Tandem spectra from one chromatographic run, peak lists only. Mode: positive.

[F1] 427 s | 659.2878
87.046 8 / 101.052 7 / 118.084 9 / 123.043 9 / 134.890 7 / 147.964 8 / 149.054 8 / 165.052 10 / 183.026 11 / 197.042 12 / 203.063 8 / 209.135 9 / 211.977 7 / 221.878 6 / 237.021 9 / 243.061 11 / 243.946 8 / 255.129 7 / 288.122 8 / 292.130 7 / 322.805 7 / 328.265 13 / 337.113 6 / 341.151 11 / 345.207 6 / 347.271 7 / 388.695 7 / 419.163 7 / 424.707 7 / 487.263 9 / 489.275 8 / 535.892 7 / 561.962 7 / 639.276 7 / 654.773 11 / 659.290 100

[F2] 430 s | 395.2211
116.973 16 / 126.976 12 / 130.999 24 / 140.984 11 / 147.011 11 / 154.965 15 / 155.007 10 / 157.001 14 / 158.994 11 / 159.013 18 / 160.992 18 / 173.011 18 / 174.987 32 / 177.000 31 / 180.024 10 / 181.051 11 / 187.031 18 / 189.007 27 / 203.025 18 / 209.084 16 / 229.076 13 / 285.098 11 / 287.111 18 / 313.171 16 / 314.173 16 / 331.139 10 / 331.175 60 / 333.175 18 / 349.185 100 / 351.188 12 / 367.198 95 / 368.198 15 / 369.195 25 / 370.198 16 / 372.209 14 / 393.308 11

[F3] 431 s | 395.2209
115.965 10 / 116.973 23 / 126.968 9 / 131.000 16 / 139.964 9 / 139.998 9 / 140.996 14 / 143.000 26 / 146.021 10 / 156.980 10 / 157.014 9 / 158.995 16 / 160.991 9 / 170.996 18 / 173.009 11 / 174.990 48 / 176.985 17 / 177.007 15 / 181.052 11 / 184.988 16 / 185.011 8 / 186.985 9 / 189.009 35 / 199.004 22 / 203.025 10 / 209.087 10 / 313.172 28 / 314.167 10 / 331.178 55 / 333.170 16 / 349.191 100 / 350.191 11 / 351.180 14 / 367.202 92 / 368.199 18 / 369.196 29

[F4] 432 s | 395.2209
116.972 21 / 126.969 14 / 128.983 11 / 130.999 14 / 140.987 17 / 142.999 23 / 145.015 16 / 152.993 12 / 153.022 12 / 157.016 14 / 158.994 16 / 160.975 12 / 170.995 21 / 172.988 10 / 173.012 20 / 174.990 41 / 177.006 23 / 181.052 11 / 183.028 12 / 184.991 10 / 185.009 21 / 186.980 10 / 187.028 16 / 189.005 34 / 191.015 14 / 199.026 20 / 313.167 19 / 331.177 41 / 334.178 10 / 349.190 95 / 350.196 16 / 351.185 12 / 353.288 10 / 367.201 100 / 368.205 22 / 369.201 26

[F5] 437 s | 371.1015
91.057 22 / 113.078 9 / 133.968 9 / 141.026 7 / 167.056 12 / 170.038 7 / 179.007 10 / 197.078 12 / 207.033 11 / 225.042 8 / 226.044 7 / 240.946 8 / 243.016 7 / 245.231 10 / 250.854 7 / 257.192 9 / 267.003 14 / 268.005 8 / 268.977 16 / 283.037 17 / 285.012 22 / 285.252 9 / 286.004 12 / 297.115 8 / 298.256 8 / 299.063 12 / 303.029 11 / 313.295 8 / 331.310 12 / 332.310 12 / 351.908 9 / 355.070 100 / 356.072 12 / 364.892 7 / 369.186 7 / 371.101 9

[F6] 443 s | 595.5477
78.984 6 / 80.947 5 / 81.074 4 / 83.083 4 / 85.045 4 / 93.067 5 / 95.087 5 / 99.064 5 / 103.058 4 / 111.078 4 / 113.076 4 / 117.039 4 / 131.093 6 / 144.087 4 / 173.061 4 / 173.138 5 / 188.985 5 / 203.011 4 / 210.082 5 / 222.923 4 / 233.903 5 / 247.233 4 / 293.174 4 / 310.303 4 / 322.100 4 / 336.210 5 / 357.158 4 / 368.671 5 / 407.341 4 / 419.116 5 / 453.077 4 / 457.294 4 / 505.151 4 / 577.541 14 / 578.558 5 / 595.546 100

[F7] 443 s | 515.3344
95.087 79 / 102.088 72 / 105.074 51 / 116.932 57 / 129.991 72 / 133.100 83 / 150.060 51 / 153.053 45 / 158.925 81 / 170.993 89 / 172.914 66 / 188.057 89 / 189.896 81 / 196.064 32 / 207.156 53 / 211.091 72 / 212.980 57 / 224.005 51 / 234.902 53 / 239.944 74 / 281.176 28 / 287.049 55 / 292.970 60 / 325.157 51 / 331.304 100 / 340.191 79 / 346.956 60 / 349.282 70 / 360.202 62 / 395.752 40 / 402.080 40 / 449.725 60 / 457.099 51 / 484.446 64 / 495.362 77 / 496.377 70

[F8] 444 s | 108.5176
83.997 58 / 89.913 25 / 93.997 52 / 97.010 90 / 98.013 100 / 98.035 56 / 106.015 96

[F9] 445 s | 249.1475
85.101 41 / 98.974 14 / 100.952 20 / 107.972 12 / 111.071 17 / 115.965 44 / 116.973 7 / 117.954 8 / 119.956 18 / 125.077 13 / 127.143 9 / 139.138 17 / 139.939 17 / 143.971 17 / 147.088 6 / 149.948 14 / 157.975 13 / 159.985 14 / 160.979 31 / 166.987 6 / 171.988 12 / 190.008 100 / 191.993 23 / 193.086 12 / 208.013 27 / 218.017 12

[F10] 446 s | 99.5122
78.999 26 / 84.941 2 / 88.004 60 / 89.002 7 / 89.106 6 / 92.949 4 / 94.000 6 / 97.009 100 / 97.953 5 / 98.002 14

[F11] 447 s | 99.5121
78.999 6 / 81.071 3 / 84.946 3 / 88.003 40 / 88.029 3 / 88.999 3 / 96.926 2 / 97.009 100 / 98.006 16

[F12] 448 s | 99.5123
78.998 15 / 83.996 3 / 88.005 37 / 88.093 3 / 89.001 13 / 94.029 4 / 97.009 100 / 98.007 29

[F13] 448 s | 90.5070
78.930 75 / 78.998 100 / 88.004 96

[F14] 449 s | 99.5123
78.999 16 / 82.942 3 / 83.936 3 / 88.004 54 / 89.001 4 / 97.010 100 / 97.956 3 / 98.002 8

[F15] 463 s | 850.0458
83.085 8 / 135.121 7 / 141.972 7 / 177.009 6 / 190.896 8 / 191.006 7 / 191.889 8 / 228.916 8 / 234.976 7 / 236.975 8 / 239.076 9 / 243.942 7 / 244.922 8 / 267.985 8 / 282.139 8 / 308.145 7 / 317.011 8 / 332.195 9 / 337.884 7 / 346.215 9 / 372.752 7 / 390.994 8 / 431.945 11 / 441.999 7 / 446.031 10 / 471.956 8 / 552.048 7 / 563.963 26 / 565.619 9 / 667.651 8 / 673.804 6 / 675.986 28 / 693.989 8 / 807.998 100 / 809.001 21 / 809.990 10

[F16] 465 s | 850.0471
126.974 8 / 154.999 9 / 187.051 7 / 191.105 6 / 195.999 6 / 207.920 5 / 233.980 8 / 245.918 6 / 256.963 5 / 271.042 7 / 313.285 6 / 313.949 9 / 314.858 5 / 339.943 7 / 359.031 6 / 379.948 6 / 407.046 5 / 412.948 6 / 423.149 7 / 437.705 7 / 451.953 6 / 524.985 6 / 556.572 5 / 583.951 6 / 603.735 8 / 628.912 6 / 655.983 9 / 675.998 6 / 712.327 7 / 720.523 6 / 807.998 100 / 809.012 17 / 809.965 8 / 810.013 10 / 811.091 6 / 850.047 7

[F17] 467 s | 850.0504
95.089 7 / 120.091 6 / 127.957 7 / 137.131 7 / 139.082 7 / 154.997 8 / 158.990 9 / 183.959 6 / 191.082 7 / 205.930 9 / 227.931 17 / 228.910 16 / 236.961 10 / 243.939 7 / 246.920 10 / 249.008 10 / 267.000 6 / 290.839 6 / 299.062 6 / 319.929 8 / 398.714 6 / 422.197 7 / 431.963 6 / 452.942 6 / 501.008 11 / 533.266 6 / 543.973 6 / 563.975 10 / 583.960 10 / 587.544 6 / 595.963 8 / 607.496 6 / 675.982 11 / 808.001 100 / 809.004 18 / 848.422 9

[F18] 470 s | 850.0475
129.987 5 / 152.145 5 / 159.027 5 / 166.026 6 / 168.059 5 / 175.034 8 / 177.988 5 / 185.009 7 / 218.971 10 / 227.921 11 / 228.935 6 / 231.791 5 / 245.938 9 / 248.921 5 / 253.995 6 / 259.962 6 / 264.938 5 / 299.938 7 / 318.981 5 / 336.133 7 / 359.958 5 / 390.246 5 / 391.959 5 / 392.937 5 / 460.993 6 / 535.257 5 / 538.975 5 / 547.511 5 / 563.972 7 / 657.438 5 / 675.965 13 / 705.195 5 / 807.638 8 / 808.002 100 / 809.008 16 / 850.042 6

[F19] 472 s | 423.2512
116.977 12 / 118.980 11 / 122.975 17 / 140.982 17 / 143.002 27 / 153.021 21 / 159.001 16 / 167.038 21 / 173.011 27 / 174.993 21 / 175.962 13 / 177.006 14 / 181.055 21 / 184.990 13 / 185.013 16 / 187.011 12 / 189.009 23 / 195.070 14 / 205.036 27 / 205.195 14 / 209.086 17 / 213.046 18 / 221.083 13 / 239.111 14 / 245.228 13 / 341.205 14 / 343.206 25 / 359.210 65 / 361.205 49 / 377.219 100 / 378.232 35 / 379.211 34 / 395.228 93 / 396.242 17 / 397.219 39 / 400.237 12

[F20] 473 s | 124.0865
80.048 6 / 82.044 6 / 83.059 7 / 107.049 9 / 116.974 15 / 124.085 100

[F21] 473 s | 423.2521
115.965 10 / 116.968 9 / 123.042 16 / 123.079 9 / 137.133 9 / 140.982 12 / 143.003 10 / 151.070 10 / 152.996 12 / 157.021 11 / 159.014 8 / 167.034 13 / 173.016 28 / 174.992 27 / 177.006 17 / 185.011 13 / 186.046 9 / 189.009 14 / 191.003 8 / 203.021 10 / 209.083 9 / 215.055 9 / 223.095 9 / 237.113 10 / 310.815 10 / 341.196 24 / 359.214 53 / 361.207 18 / 362.210 13 / 377.216 62 / 378.217 16 / 379.212 10 / 380.220 8 / 395.235 100 / 396.232 11 / 397.219 14

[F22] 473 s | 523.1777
93.066 14 / 133.984 13 / 151.006 14 / 154.968 18 / 157.071 13 / 160.903 13 / 163.995 16 / 168.959 14 / 201.894 16 / 215.890 15 / 217.867 15 / 221.121 15 / 225.031 14 / 231.988 19 / 244.888 13 / 245.173 17 / 263.170 16 / 264.082 14 / 275.942 19 / 287.957 16 / 302.920 27 / 304.931 14 / 311.796 14 / 342.970 18 / 344.976 14 / 345.676 16 / 365.143 14 / 373.235 15 / 431.058 17 / 437.101 21 / 456.131 14 / 470.088 16 / 496.765 19 / 497.140 21 / 516.893 14 / 521.313 100

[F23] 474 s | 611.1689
91.057 15 / 148.063 13 / 184.892 10 / 207.031 32 / 209.011 11 / 209.031 11 / 223.064 34 / 224.068 24 / 225.045 48 / 227.036 11 / 247.034 9 / 248.990 15 / 249.992 11 / 254.097 9 / 264.272 12 / 266.019 9 / 267.000 39 / 268.979 27 / 269.980 16 / 281.049 33 / 283.033 15 / 283.151 9 / 285.011 54 / 287.010 10 / 299.061 21 / 300.068 14 / 304.023 11 / 355.073 100 / 356.073 37 / 359.034 24 / 371.046 10 / 371.101 68 / 429.085 15 / 430.089 13 / 446.139 13 / 609.362 61

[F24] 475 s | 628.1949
91.054 14 / 139.039 12 / 149.044 20 / 160.117 9 / 163.001 10 / 183.098 10 / 191.001 26 / 207.037 20 / 209.030 15 / 223.066 100 / 225.044 94 / 225.074 10 / 226.047 31 / 227.016 12 / 227.042 21 / 250.964 10 / 265.018 15 / 268.983 18 / 268.994 19 / 281.050 51 / 285.020 22 / 286.011 10 / 297.079 16 / 299.064 48 / 300.067 14 / 355.071 78 / 356.068 25 / 357.066 13 / 359.031 17 / 361.026 11 / 371.102 85 / 372.104 31 / 373.094 14 / 429.102 15 / 445.119 15 / 446.120 18

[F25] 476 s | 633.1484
85.028 4 / 151.038 5 / 183.060 7 / 191.999 6 / 199.138 4 / 212.133 4 / 224.073 4 / 225.065 9 / 226.042 4 / 227.041 4 / 267.005 4 / 270.989 5 / 277.186 4 / 282.285 4 / 283.041 5 / 287.001 5 / 299.067 4 / 301.037 4 / 302.056 5 / 321.177 5 / 325.162 4 / 355.071 6 / 356.084 4 / 357.071 13 / 358.049 7 / 361.016 4 / 368.851 4 / 371.107 9 / 373.109 5 / 414.308 6 / 431.081 4 / 432.080 4 / 447.109 8 / 625.717 6 / 631.446 5 / 633.150 100

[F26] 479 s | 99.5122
78.996 6 / 88.004 47 / 89.003 12 / 92.999 2 / 97.009 100 / 98.011 12

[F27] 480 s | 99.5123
78.999 22 / 83.995 8 / 84.944 6 / 88.003 54 / 89.001 6 / 92.988 9 / 93.002 8 / 96.984 8 / 97.011 100 / 98.005 18

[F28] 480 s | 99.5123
78.996 7 / 88.004 42 / 89.005 4 / 89.955 4 / 93.001 5 / 94.859 3 / 97.010 100 / 98.006 13

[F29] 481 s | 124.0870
115.966 15 / 124.086 100

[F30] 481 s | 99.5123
78.996 19 / 79.998 12 / 82.065 3 / 88.003 54 / 89.002 12 / 92.950 4 / 93.003 7 / 97.010 100 / 98.007 25

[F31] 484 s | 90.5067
79.625 60 / 88.005 53 / 88.502 100

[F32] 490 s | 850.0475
103.017 8 / 159.007 7 / 161.034 7 / 164.961 9 / 175.981 7 / 190.902 9 / 217.024 7 / 223.063 8 / 227.927 15 / 231.056 7 / 244.930 7 / 248.918 11 / 256.964 7 / 258.114 9 / 259.213 8 / 281.935 7 / 285.135 8 / 293.186 9 / 319.940 10 / 333.306 7 / 369.680 7 / 389.025 7 / 407.264 8 / 410.913 11 / 411.947 11 / 442.987 7 / 479.676 7 / 523.955 10 / 624.448 7 / 655.960 10 / 675.973 23 / 693.997 9 / 783.804 7 / 808.003 100 / 809.007 13 / 809.052 10

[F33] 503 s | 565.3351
81.069 7 / 105.071 4 / 111.003 6 / 157.011 7 / 181.083 7 / 184.070 4 / 193.081 4 / 195.103 6 / 219.209 5 / 235.066 9 / 235.098 10 / 252.853 6 / 260.999 4 / 261.727 5 / 271.125 8 / 281.303 17 / 282.281 31 / 283.705 5 / 284.816 6 / 285.283 4 / 286.264 8 / 299.305 20 / 305.810 6 / 309.331 17 / 310.312 49 / 311.316 15 / 327.341 27 / 339.179 5 / 385.225 6 / 396.199 7 / 512.443 7 / 519.305 6 / 534.349 7 / 542.973 5 / 547.098 6 / 565.338 100

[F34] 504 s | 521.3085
122.942 12 / 137.095 6 / 153.154 9 / 169.878 7 / 171.001 5 / 182.876 9 / 185.116 5 / 201.884 4 / 209.117 15 / 218.853 7 / 240.069 6 / 249.148 8 / 258.839 8 / 298.035 6 / 299.058 10 / 304.806 10 / 313.275 7 / 318.220 5 / 349.155 6 / 358.342 9 / 364.841 8 / 380.162 8 / 381.394 5 / 403.256 7 / 412.699 6 / 414.677 6 / 427.166 8 / 430.750 11 / 461.376 10 / 486.324 7 / 517.534 7 / 518.308 5 / 518.358 8 / 521.310 100

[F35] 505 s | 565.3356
79.065 5 / 115.070 7 / 122.063 4 / 137.056 5 / 140.942 5 / 157.081 7 / 169.044 5 / 174.006 4 / 199.060 4 / 203.039 6 / 207.161 5 / 212.139 4 / 215.899 5 / 221.116 5 / 281.303 21 / 282.283 11 / 299.310 25 / 300.314 5 / 309.323 7 / 309.973 5 / 310.315 22 / 311.317 7 / 312.309 4 / 327.333 18 / 328.353 4 / 331.170 4 / 335.095 4 / 365.189 5 / 402.759 6 / 423.339 5 / 434.749 4 / 445.118 5 / 460.658 4 / 512.674 4 / 546.452 6 / 565.335 100

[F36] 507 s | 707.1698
124.079 8 / 143.106 7 / 145.177 7 / 149.044 9 / 168.080 7 / 185.094 6 / 187.095 7 / 205.201 7 / 215.986 7 / 225.016 7 / 225.044 13 / 226.046 10 / 231.999 7 / 249.979 7 / 268.009 11 / 271.247 7 / 281.060 11 / 286.022 7 / 299.064 10 / 302.074 7 / 357.059 10 / 357.087 7 / 358.065 8 / 359.071 9 / 360.051 7 / 361.029 8 / 365.140 11 / 366.147 7 / 371.106 16 / 373.093 31 / 375.113 7 / 382.784 12 / 430.084 6 / 579.990 7 / 635.597 6 / 707.163 100

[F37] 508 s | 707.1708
183.952 4 / 195.067 4 / 207.034 6 / 211.026 5 / 223.066 9 / 224.071 7 / 224.928 5 / 225.044 13 / 226.044 7 / 232.128 4 / 238.988 4 / 266.991 7 / 280.184 4 / 282.029 4 / 287.018 6 / 297.083 5 / 298.086 10 / 299.066 10 / 300.061 19 / 301.061 13 / 314.038 6 / 340.048 5 / 342.023 7 / 355.065 13 / 356.083 6 / 357.070 17 / 360.025 10 / 371.105 5 / 372.102 6 / 373.091 11 / 374.102 5 / 431.096 8 / 432.100 4 / 447.117 9 / 448.215 5 / 707.171 100

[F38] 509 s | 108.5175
82.066 25 / 88.004 100 / 89.907 34 / 97.010 67 / 98.015 30 / 107.008 11

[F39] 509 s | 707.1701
130.966 3 / 134.899 4 / 160.949 4 / 162.980 4 / 179.069 4 / 201.853 4 / 213.021 3 / 224.064 11 / 227.041 4 / 229.055 4 / 268.010 5 / 281.053 5 / 283.031 4 / 285.005 4 / 299.061 4 / 300.058 4 / 301.053 6 / 302.062 4 / 337.120 4 / 356.073 9 / 357.077 6 / 361.027 3 / 365.132 5 / 371.101 8 / 372.096 10 / 373.098 14 / 374.112 10 / 375.102 6 / 431.081 7 / 431.143 4 / 432.077 4 / 438.276 4 / 447.106 4 / 448.122 6 / 644.583 5 / 707.169 100

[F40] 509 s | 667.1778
127.080 14 / 149.046 31 / 167.060 28 / 179.105 13 / 195.032 13 / 207.030 26 / 225.044 100 / 227.050 13 / 239.095 22 / 240.093 16 / 249.908 14 / 268.999 14 / 281.051 20 / 285.009 28 / 295.109 26 / 299.058 36 / 300.063 23 / 324.984 16 / 338.138 21 / 341.021 32 / 342.019 13 / 344.987 14 / 351.194 13 / 355.070 38 / 359.030 86 / 361.030 19 / 363.023 15 / 369.357 36 / 373.085 14 / 429.087 70 / 430.091 38 / 431.080 15 / 447.100 13 / 599.125 14 / 622.791 17 / 631.505 13

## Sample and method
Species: Homo sapiens
Acquired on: maXis
Preparation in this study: Stool extracted with 90% ethanol, diluted 2x, injected in 50% methanol; C18 reversed-phase UHPLC, Bruker maXis Impact QTOF, positive mode LC-MS/MS.
Cesarean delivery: No
Clinical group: rotavirus vaccine responder
Treatment: antibiotic use: <6 months
Material: stool
Extract: 90% ethanol
Data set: CMI - UVA Fecal Metabolomics Rotavirus Dataset
Tags: CMI, GNPS, Fecal, Metabolomics
MassIVE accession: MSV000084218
